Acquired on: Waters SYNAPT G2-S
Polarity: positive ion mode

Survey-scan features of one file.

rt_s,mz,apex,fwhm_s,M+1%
498,289.1782,6.2e3,21,-
498,301.1502,5.5e3,12,-
498,151.0756,3.8e3,17,-
498,826.9971,3.0e3,21,-
498,170.1652,2.3e3,21,-
498,283.1222,2.0e3,75,-
498,374.2301,1.8e3,13,-
498,688.0084,1.2e3,34,-
503,501.0635,8.1e3,16,-
503,664.0283,7.0e3,21,-
503,760.2169,3.6e3,50,-
503,273.0037,2.4e3,17,-
503,112.1121,2.0e3,29,-
503,129.1388,1.7e3,38,-
503,701.9846,1.7e3,41,-
507,713.3103,1.1e4,25,-
507,132.1018,1.1e4,21,-
507,205.0680,9.1e3,29,-
507,246.1808,9.1e3,64,-
507,130.0862,9.0e3,38,-
507,191.1389,8.8e3,33,-
507,523.0451,8.0e3,21,-
507,273.0174,7.9e3,21,-
507,482.1994,7.1e3,17,-
507,212.1280,6.9e3,21,-
507,294.1532,6.7e3,21,-
507,796.9061,6.0e3,35,145
507,308.2170,6.0e3,47,-
507,148.0038,5.8e3,26,-
507,188.1394,5.4e3,25,-
507,341.1215,5.4e3,30,-
507,366.2117,5.3e3,16,-
507,421.1826,4.4e3,21,-
507,648.0565,3.8e3,16,-
507,411.1627,3.7e3,43,-
507,426.1732,3.5e3,17,-
507,512.2099,3.5e3,26,-
507,375.2227,3.4e3,67,-
507,571.8338,3.2e3,38,-
507,455.2819,2.7e3,21,-
507,760.5791,2.4e3,38,-
507,782.5638,2.1e3,30,-
507,428.2845,1.7e3,29,-
511,469.0486,9.4e3,12,-
511,206.1017,9.2e3,21,-
511,795.0557,8.7e3,30,-
511,496.3371,7.5e3,43,-
511,423.2330,6.4e3,16,-
511,269.1235,6.2e3,25,-
511,813.0265,5.8e3,29,-
511,188.0915,5.6e3,21,-
511,796.8992,5.3e3,17,-
511,819.3977,4.8e3,16,-
511,553.2372,4.5e3,21,-
511,472.1783,4.5e3,26,-
511,148.0968,4.3e3,25,-
511,448.2565,4.3e3,26,-
511,128.1068,4.1e3,12,-
511,758.5651,4.0e3,38,-
511,798.4159,4.0e3,16,-
511,524.3679,2.8e3,38,-
511,243.0953,2.6e3,35,-
511,444.2420,2.5e3,16,-
511,522.3527,2.1e3,30,-
511,158.0811,2.1e3,21,-
511,797.0523,2.1e3,29,-
511,453.2065,1.7e3,59,-
516,403.1666,9.9e3,17,-
516,399.0889,5.8e3,17,-
516,292.1175,5.5e3,35,-
516,346.0458,5.5e3,21,-
516,359.2637,5.0e3,17,-
516,184.0732,4.4e3,33,-
516,505.7732,3.9e3,38,82
516,835.3718,3.8e3,21,-
516,551.3154,3.3e3,12,-
516,643.3292,3.3e3,30,-
516,583.2454,3.1e3,17,-
516,513.2044,2.9e3,21,-
516,464.2801,2.7e3,21,-
516,114.0914,2.6e3,42,-
516,828.2944,2.3e3,73,-
516,349.1376,1.8e3,33,-
519,391.1002,8.3e3,17,-
519,162.1124,8.1e3,30,-
519,430.3005,6.3e3,17,-
519,407.0741,6.1e3,21,-
519,412.1594,4.9e3,17,-
519,311.1310,3.5e3,30,-
519,777.2977,2.9e3,33,-
519,626.3001,2.9e3,25,-
524,610.3561,1.1e4,17,-
524,162.0760,7.5e3,22,-
524,486.3185,6.2e3,22,-
524,196.0954,5.1e3,38,-
524,373.2532,5.1e3,33,-
524,429.1595,4.9e3,17,-
524,404.2847,4.6e3,30,-
524,350.1198,4.4e3,30,-
524,518.3181,4.1e3,22,-
524,324.1281,4.0e3,17,-
524,182.0793,3.6e3,26,-
524,260.1964,3.4e3,21,-
524,201.0868,2.9e3,42,-
524,126.0550,2.1e3,33,-
528,118.0863,1.0e4,30,-
528,241.1543,1.0e4,88,-
528,350.2274,7.9e3,17,-
528,130.0498,7.3e3,42,-
528,567.3829,6.9e3,21,-
528,240.2319,5.0e3,56,-
528,213.1234,4.8e3,43,-
528,217.1186,4.4e3,30,-
528,310.1749,3.3e3,42,-
528,246.0964,3.3e3,26,-
528,268.2628,2.2e3,46,-
533,370.0993,5.1e3,16,-
537,236.0789,8.0e3,16,-
537,228.0801,7.8e3,21,-
537,113.1072,2.6e3,16,-
540,235.1185,6.7e3,21,-
540,731.7288,4.3e3,21,-
540,732.0609,2.6e3,16,-
540,655.3176,2.4e3,21,-
540,762.2132,1.3e3,16,-
540,341.0174,1.2e3,21,-
540,334.3371,1.1e3,33,-
545,758.2179,1.1e4,33,74
545,832.2378,9.4e3,25,-
545,833.2378,8.5e3,21,77
545,136.0618,7.2e3,16,-
545,684.2002,7.1e3,33,65
545,239.1133,6.9e3,17,-
545,283.1223,5.3e3,30,-
545,208.1692,4.1e3,30,-
545,355.0695,2.9e3,30,-
545,348.0692,1.9e3,30,-
545,514.5318,1.7e3,51,-
545,226.1804,1.6e3,16,-
545,230.2478,1.5e3,21,-
545,240.2680,1.2e3,30,-
549,306.0066,7.7e3,17,-
549,534.2927,5.1e3,30,38
549,281.0506,2.4e3,26,-
549,820.3000,2.2e3,17,-
549,798.5356,1.9e3,17,-
549,361.3643,1.8e3,37,-
549,409.2807,1.7e3,21,-
554,138.0219,1.1e4,17,-
554,381.2498,4.6e3,25,-
554,796.5222,3.8e3,21,41
554,296.0647,2.9e3,21,-
554,780.1471,2.8e3,17,78
554,824.5514,1.8e3,21,-
554,458.4704,1.4e3,30,-
558,782.7781,9.6e3,21,-
558,779.1482,3.4e3,17,-
558,548.1490,3.4e3,17,-
563,190.8907,8.2e3,21,-
563,280.0089,7.2e3,21,-
563,407.2039,5.3e3,30,-
563,160.8804,2.3e3,26,-
563,160.9013,1.5e3,17,-
563,224.8209,1.4e3,30,-
570,431.8669,5.6e3,17,-
570,189.9069,3.8e3,12,-
570,151.9513,3.6e3,21,-
570,222.8231,2.6e3,33,-
575,529.8426,5.9e3,17,-
575,627.8219,4.5e3,21,-
575,137.0460,4.2e3,22,-
575,249.0035,4.0e3,21,-
575,416.7604,1.2e3,25,-
579,441.7898,6.5e3,25,-
579,351.0675,3.3e3,17,-
579,696.7856,3.2e3,26,-
579,250.9122,3.0e3,21,-
584,428.7937,9.9e3,26,-
584,610.7134,8.9e3,26,-
584,624.7479,8.8e3,21,-
584,432.8683,8.2e3,17,-
584,388.8589,7.2e3,17,-
584,512.7375,6.9e3,30,-
584,192.9063,6.9e3,21,-
584,722.7268,6.4e3,29,-
584,846.6030,6.3e3,17,-
584,626.7465,5.9e3,17,-
584,488.8333,5.5e3,17,-
584,670.7526,5.3e3,17,-
584,568.7036,4.9e3,34,-
584,724.7207,4.3e3,12,-
584,292.8811,4.2e3,25,-
584,768.7300,3.7e3,21,-
584,826.6375,3.2e3,25,-
584,766.6559,2.3e3,25,-
584,612.7128,2.1e3,21,-
584,805.6835,1.8e3,21,-
584,788.5648,1.7e3,30,-
587,550.6741,1.0e4,17,-
587,316.7848,9.9e3,38,-
587,566.7043,9.7e3,14,-
587,468.7284,9.2e3,17,-
587,414.7609,8.4e3,33,-
587,590.6087,7.7e3,21,-
587,454.6958,7.2e3,17,-
587,746.6260,7.1e3,14,43
587,592.6072,6.3e3,17,-
587,372.7505,6.1e3,38,-
587,648.6506,5.8e3,22,-
587,508.6640,5.3e3,17,-
587,606.6399,4.9e3,21,-
587,552.6720,4.8e3,26,-
587,664.6816,4.7e3,30,-
587,650.6484,4.6e3,22,-
587,786.5628,4.2e3,26,-
587,704.6165,4.0e3,30,-
587,470.7273,3.9e3,34,-
587,510.6618,3.6e3,21,-
587,706.6150,3.4e3,17,-
587,802.5970,3.0e3,22,-
587,608.6374,2.9e3,34,-
587,804.5927,2.8e3,26,-
587,160.9011,1.5e3,21,-
592,102.0915,7.1e3,16,-
592,243.9169,4.1e3,24,-
592,207.9770,3.7e3,21,-
592,322.0350,1.9e3,17,-
592,458.4699,1.4e3,50,-
596,320.0739,9.1e3,17,-
596,316.1747,9.0e3,21,-
596,189.1233,4.1e3,16,-
596,592.2072,2.9e3,21,-
596,290.0628,2.6e3,24,-
596,361.3649,1.2e3,45,-
596,815.3780,1.1e3,24,-
596,334.3374,1.0e3,16,-
599,371.0413,7.6e3,16,-
599,369.2483,6.7e3,42,31
599,272.9764,6.7e3,21,-
599,262.1284,5.4e3,16,-
599,279.6857,4.6e3,45,40
599,381.2502,3.5e3,33,-
599,534.2929,2.1e3,42,-
599,558.3612,1.6e3,21,-
599,780.1501,1.6e3,21,-
599,543.1287,1.5e3,42,-
599,365.1566,1.5e3,21,-
604,754.7801,6.6e3,17,96
604,344.9975,4.7e3,21,-
604,100.0757,2.3e3,50,-
604,307.0429,2.1e3,38,-
604,843.3783,1.8e3,26,-
604,188.1757,1.7e3,54,-
604,321.1303,1.5e3,16,-
604,192.1227,1.4e3,21,-
604,341.0182,1.0e3,16,-
604,536.1643,9.8e2,16,-
608,168.0767,1.0e4,12,-
608,230.0956,2.2e3,54,-
613,585.1378,7.9e3,17,-
613,742.3341,4.2e3,22,-
613,124.0870,3.7e3,43,-
613,735.7996,3.5e3,26,-
613,801.4010,2.9e3,17,-
613,186.1058,2.3e3,43,-
613,527.2451,2.1e3,50,-
613,620.2207,1.6e3,26,-
613,838.3424,1.3e3,30,-
617,175.1187,2.9e3,25,-
617,216.1228,2.9e3,25,-
617,373.0991,2.8e3,17,-
617,817.3303,2.8e3,30,-
617,284.0802,2.6e3,33,-
617,308.2180,2.5e3,42,-
617,503.3165,2.4e3,35,-
617,357.2478,2.3e3,38,-
617,241.1545,2.3e3,33,-
617,484.2733,2.2e3,30,-
617,268.0511,1.8e3,45,-
617,239.1139,1.7e3,38,-
617,184.0905,1.5e3,38,-
617,298.1862,1.5e3,35,-
617,409.1785,1.3e3,33,-
622,283.1218,8.1e3,21,-
622,246.1806,4.3e3,35,-
622,265.1108,3.5e3,16,-
622,171.1489,2.5e3,54,-
622,643.1819,2.3e3,21,-
622,122.0710,1.9e3,50,-
622,175.0708,1.7e3,30,-
625,555.2316,1.1e4,17,-
625,238.0708,7.2e3,12,-
625,256.0814,7.0e3,16,-
625,331.1103,6.0e3,12,-
625,227.1022,3.6e3,12,-
625,144.1019,3.4e3,42,-
625,255.0974,3.3e3,30,-
625,682.3845,2.5e3,16,-
625,280.0963,2.3e3,45,-
629,329.0741,8.1e3,16,-
629,238.1183,4.7e3,26,-
629,211.0706,4.6e3,35,-
629,511.2952,4.2e3,25,48
629,330.0584,3.8e3,16,-
629,102.0551,3.1e3,54,-
629,140.0705,2.4e3,26,-
629,334.1061,2.2e3,21,-
629,116.0708,2.1e3,50,-
629,300.1177,1.9e3,33,-
629,281.0504,1.6e3,71,-
629,823.3854,1.6e3,50,-
629,268.2632,1.4e3,42,-
629,243.1338,1.2e3,30,-
634,758.2184,8.7e3,33,72
634,832.2365,7.1e3,38,70
634,213.1232,4.8e3,52,-
634,685.2013,4.8e3,59,-
634,686.1988,3.6e3,71,-
634,259.0919,3.6e3,12,-
634,133.0609,3.5e3,33,-
634,246.1077,3.2e3,38,-
634,208.1695,3.1e3,38,-
634,592.3156,3.1e3,25,-
634,355.0687,2.3e3,71,-
634,375.2343,2.3e3,25,-
634,429.2434,2.0e3,21,-
634,144.0480,1.7e3,47,-
634,170.0814,1.6e3,33,-
638,245.1126,6.9e3,30,-
638,760.3857,2.1e3,22,-
638,612.1803,1.6e3,71,-
643,123.0554,4.2e3,17,-
643,188.0918,1.5e3,33,-
646,578.3020,8.0e3,25,-
646,827.3835,3.2e3,52,-
646,230.1388,1.7e3,26,-
651,186.0762,1.0e4,16,-
651,198.0878,2.0e3,30,-
655,204.0864,1.1e4,16,-
655,126.0549,8.7e3,12,-
655,180.0863,7.0e3,17,-
655,288.1080,6.6e3,17,-
655,159.0765,6.2e3,21,-
655,227.0650,4.9e3,30,-
655,148.0601,4.6e3,21,-
655,109.0283,4.3e3,25,-
655,231.0969,4.2e3,17,-
655,190.0971,4.1e3,12,-
655,611.1813,2.0e3,59,-
655,286.1389,1.8e3,21,-
655,220.0809,1.8e3,21,-
659,310.1751,7.5e3,17,-
659,321.0570,5.6e3,42,-
659,190.1627,2.3e3,30,-
664,203.0520,1.1e4,14,-
664,550.1241,7.2e3,12,-
667,331.1103,9.5e3,26,-
667,300.9420,5.3e3,21,-
672,374.9614,1.0e4,17,-
672,774.8538,9.0e3,21,-
672,496.9551,8.0e3,17,-
672,332.9512,7.7e3,17,-
672,720.8554,7.4e3,17,-
672,178.0587,2.8e3,30,-
672,763.3442,2.0e3,33,-
672,752.3649,1.5e3,38,-
676,448.9141,1.1e4,21,-
676,750.8941,1.0e4,17,-
676,353.0923,7.2e3,21,-
676,554.8787,6.6e3,21,-
676,774.3474,4.3e3,21,69
681,486.8370,1.1e4,21,-
681,144.9275,8.8e3,30,-
681,226.9042,7.9e3,16,-
681,340.1594,4.1e3,21,-
681,829.8627,3.5e3,26,-
681,652.3048,2.7e3,38,-
693,354.1388,9.8e3,21,-
693,563.2481,7.5e3,12,-
693,687.1941,2.1e3,17,-
693,782.3811,2.1e3,47,-
693,832.3868,1.6e3,25,-
693,217.1040,1.5e3,17,-
697,260.0528,7.0e3,21,-
697,242.6412,5.8e3,22,-
697,832.2351,5.0e3,86,-
702,758.2177,7.5e3,56,-
702,759.2186,6.3e3,141,-
702,253.0082,5.5e3,21,-
702,760.2172,5.4e3,72,-
702,685.1999,3.7e3,64,-
702,787.3853,2.0e3,39,-
702,808.3753,1.8e3,25,-
702,833.4048,1.8e3,17,-
706,301.1518,5.9e3,17,-
706,722.3524,2.6e3,30,-
706,835.2379,2.3e3,47,-
711,297.1438,6.2e3,46,-
711,740.3533,4.6e3,39,63
711,731.2187,4.1e3,30,-
